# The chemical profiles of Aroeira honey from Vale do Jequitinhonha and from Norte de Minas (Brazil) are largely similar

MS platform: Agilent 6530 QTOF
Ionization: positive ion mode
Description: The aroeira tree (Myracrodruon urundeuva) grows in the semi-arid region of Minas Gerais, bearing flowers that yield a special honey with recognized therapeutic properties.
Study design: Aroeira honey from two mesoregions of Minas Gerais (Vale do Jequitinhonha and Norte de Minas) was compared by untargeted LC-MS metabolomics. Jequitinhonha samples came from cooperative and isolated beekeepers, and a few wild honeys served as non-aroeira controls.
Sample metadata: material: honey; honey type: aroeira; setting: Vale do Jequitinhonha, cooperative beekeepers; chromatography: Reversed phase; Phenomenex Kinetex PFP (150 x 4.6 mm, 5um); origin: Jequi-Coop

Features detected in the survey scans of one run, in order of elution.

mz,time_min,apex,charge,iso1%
241.074,2.86,9.9e2,-,-
296.125,2.87,3.4e3,1,20
198.090,2.87,1.7e3,-,-
377.103,2.87,1.6e3,-,-
188.093,2.87,1.4e3,-,-
257.052,2.87,1.3e3,-,-
319.145,2.87,1.3e3,-,-
369.026,2.87,1.2e3,-,-
279.073,2.87,1.0e3,-,-
241.026,2.88,1.8e3,-,-
159.024,2.88,1.7e3,-,-
511.160,2.88,1.5e3,-,-
393.102,2.88,1.5e3,-,-
131.018,2.88,1.4e3,-,-
453.030,2.88,1.4e3,-,-
273.107,2.88,1.2e3,-,-
309.048,2.88,1.1e3,-,-
275.996,2.88,9.9e2,-,-
232.130,2.89,3.8e3,-,-
422.167,2.89,3.2e3,1,26
498.151,2.89,2.4e3,-,-
110.071,2.89,1.9e3,-,-
212.055,2.89,1.4e3,-,-
280.093,2.89,1.3e3,-,-
137.017,2.89,1.1e3,-,-
525.141,2.89,9.8e2,-,-
417.047,2.89,1.4e3,-,-
298.111,2.89,1.1e3,-,-
399.081,2.89,1.1e3,-,-
204.123,2.89,1.1e3,-,-
122.096,2.90,2.8e3,-,-
167.027,2.90,1.8e3,-,-
189.015,2.90,1.6e3,-,-
109.944,2.90,9.8e2,-,-
204.056,2.91,3.8e3,-,-
302.144,2.91,2.8e3,-,-
149.057,2.91,1.5e3,-,-
161.060,2.91,1.5e3,-,-
142.086,2.92,1.9e3,-,-
271.081,2.92,1.5e3,-,-
174.041,2.92,1.2e3,-,-
112.955,2.92,1.2e3,-,-
265.047,2.92,1.2e3,-,-
379.039,2.92,1.1e3,-,-
409.131,2.93,2.1e3,-,-
212.924,2.93,1.3e3,-,-
382.145,2.93,1.3e3,-,-
333.080,2.93,1.2e3,-,-
542.176,2.93,1.1e3,-,-
415.070,2.93,1.1e3,-,-
244.119,2.94,2.0e3,-,-
427.077,2.94,1.3e3,-,-
180.067,2.94,1.3e3,-,-
350.112,2.94,1.1e3,-,-
284.995,2.94,9.7e2,-,-
236.992,2.94,9.5e2,-,-
497.058,2.95,3.2e3,-,-
437.125,2.95,2.0e3,-,-
120.055,2.95,1.8e3,-,-
319.061,2.95,1.2e3,-,-
158.118,2.95,9.7e2,-,-
136.075,2.95,1.4e3,-,-
156.959,2.95,1.1e3,-,-
129.053,2.95,1.1e3,-,-
305.134,2.95,1.0e3,-,-
361.110,2.95,9.8e2,-,-
185.040,2.96,2.7e3,-,-
130.993,2.96,2.0e3,-,-
261.034,2.96,1.9e3,-,-
234.149,2.96,1.4e3,-,-
113.021,2.96,1.0e3,-,-
126.092,2.97,2.8e3,-,-
437.056,2.97,2.6e3,-,-
288.108,2.97,1.9e3,-,-
332.967,2.97,1.8e3,-,-
301.015,2.97,1.7e3,-,-
423.110,2.97,1.1e3,-,-
219.047,2.97,1.0e3,-,-
247.080,2.98,2.7e3,-,-
259.083,2.98,2.1e3,-,-
173.029,2.98,1.4e3,-,-
307.014,2.98,1.3e3,-,-
280.997,2.98,9.5e2,-,-
188.092,2.98,9.4e2,-,-
451.030,2.99,2.4e3,-,-
259.080,2.99,2.2e3,-,-
205.064,2.99,1.4e3,-,-
202.106,2.99,1.3e3,-,-
310.092,2.99,1.0e3,-,-
279.159,3.00,1.4e3,-,-
114.995,3.00,1.3e3,-,-
119.089,3.00,1.2e3,-,-
436.059,3.00,1.1e3,-,-
173.005,3.00,1.0e3,-,-
333.115,3.00,2.7e3,-,-
128.952,3.00,1.8e3,-,-
525.138,3.00,1.2e3,-,-
204.087,3.00,1.0e3,-,-
252.956,3.01,1.9e3,-,-
622.257,3.01,1.3e3,-,-
199.021,3.01,1.1e3,-,-
109.944,3.01,1.0e3,-,-
460.205,3.02,1.5e3,-,-
417.051,3.02,1.2e3,-,-
366.169,3.02,1.1e3,-,-
300.114,3.02,1.1e3,-,-
379.179,3.02,9.9e2,-,-
329.172,3.02,9.6e2,-,-
305.084,3.03,2.7e3,-,-
149.056,3.03,1.5e3,-,-
111.047,3.03,1.5e3,-,-
265.024,3.04,4.2e3,-,-
254.995,3.04,1.6e3,-,-
234.992,3.04,1.5e3,-,-
126.967,3.04,1.4e3,-,-
301.018,3.04,1.3e3,-,-
112.086,3.04,1.3e3,-,-
213.084,3.04,1.1e3,-,-
286.092,3.05,1.1e3,-,-
302.084,3.05,1.7e3,-,-
142.993,3.05,1.1e3,-,-
142.946,3.05,1.1e3,-,-
441.802,3.05,1.1e3,-,-
185.005,3.05,1.1e3,-,-
144.066,3.06,3.6e3,-,-
279.038,3.06,1.4e3,-,-
161.060,3.06,1.3e3,-,-
294.109,3.06,1.1e3,-,-
100.957,3.06,9.8e2,-,-
261.095,3.07,3.4e3,-,-
172.097,3.07,2.6e3,-,-
287.075,3.07,1.1e3,-,-
124.040,3.08,3.9e3,-,-
205.063,3.08,1.3e3,-,-
126.970,3.08,1.2e3,-,-
321.047,3.08,1.1e3,-,-
141.001,3.08,1.0e3,-,-
138.964,3.09,1.6e3,-,-
212.928,3.09,1.3e3,-,-
377.106,3.09,1.2e3,-,-
175.018,3.09,1.1e3,-,-
316.995,3.10,3.3e3,-,-
200.043,3.10,2.0e3,-,-
114.065,3.10,9.8e2,-,-
314.085,3.11,3.4e3,-,-
167.032,3.11,1.5e3,-,-
249.044,3.11,1.4e3,-,-
172.061,3.11,1.0e3,-,-
241.944,3.11,2.4e3,-,-
174.114,3.11,1.3e3,-,-
128.108,3.11,1.2e3,-,-
120.042,3.11,9.6e2,-,-
232.133,3.12,3.3e3,-,-
298.115,3.12,3.3e3,-,-
393.101,3.12,1.8e3,-,-
219.048,3.12,1.1e3,-,-
161.066,3.13,2.8e3,-,-
360.158,3.13,1.5e3,-,-
156.102,3.13,1.4e3,-,-
417.045,3.13,1.2e3,-,-
166.960,3.13,1.1e3,-,-
160.098,3.14,1.6e3,-,-
258.107,3.14,1.3e3,-,-
242.065,3.14,1.2e3,-,-
465.122,3.14,1.1e3,-,-
332.132,3.14,1.1e3,-,-
331.104,3.15,1.3e3,-,-
541.175,3.15,1.1e3,-,-
207.029,3.15,1.1e3,-,-
122.969,3.16,1.8e3,-,-
170.081,3.16,1.2e3,-,-
111.045,3.16,1.2e3,-,-
122.097,3.16,2.9e3,-,-
109.944,3.16,1.8e3,-,-
329.173,3.16,1.7e3,-,-
414.271,3.16,1.7e3,-,-
315.159,3.16,1.1e3,-,-
297.241,3.17,1.5e3,-,-
100.957,3.17,1.2e3,-,-
246.132,3.17,1.0e3,-,-
124.040,3.18,3.2e3,-,-
240.943,3.18,2.7e3,-,-
279.162,3.18,1.5e3,-,-
110.010,3.18,1.2e3,-,-
196.952,3.18,1.1e3,-,-
303.120,3.19,1.6e3,-,-
180.975,3.19,1.6e3,-,-
329.172,3.20,1.4e3,-,-
198.113,3.21,2.1e3,-,-
146.081,3.21,2.0e3,-,-
286.091,3.21,1.3e3,-,-
144.067,3.21,1.2e3,-,-
382.148,3.22,1.3e3,-,-
305.121,3.22,1.2e3,-,-
283.004,3.22,9.6e2,-,-
360.162,3.22,1.4e3,-,-
332.971,3.22,1.0e3,-,-
144.981,3.23,1.6e3,-,-
298.110,3.23,1.1e3,-,-
292.152,3.23,1.1e3,-,-
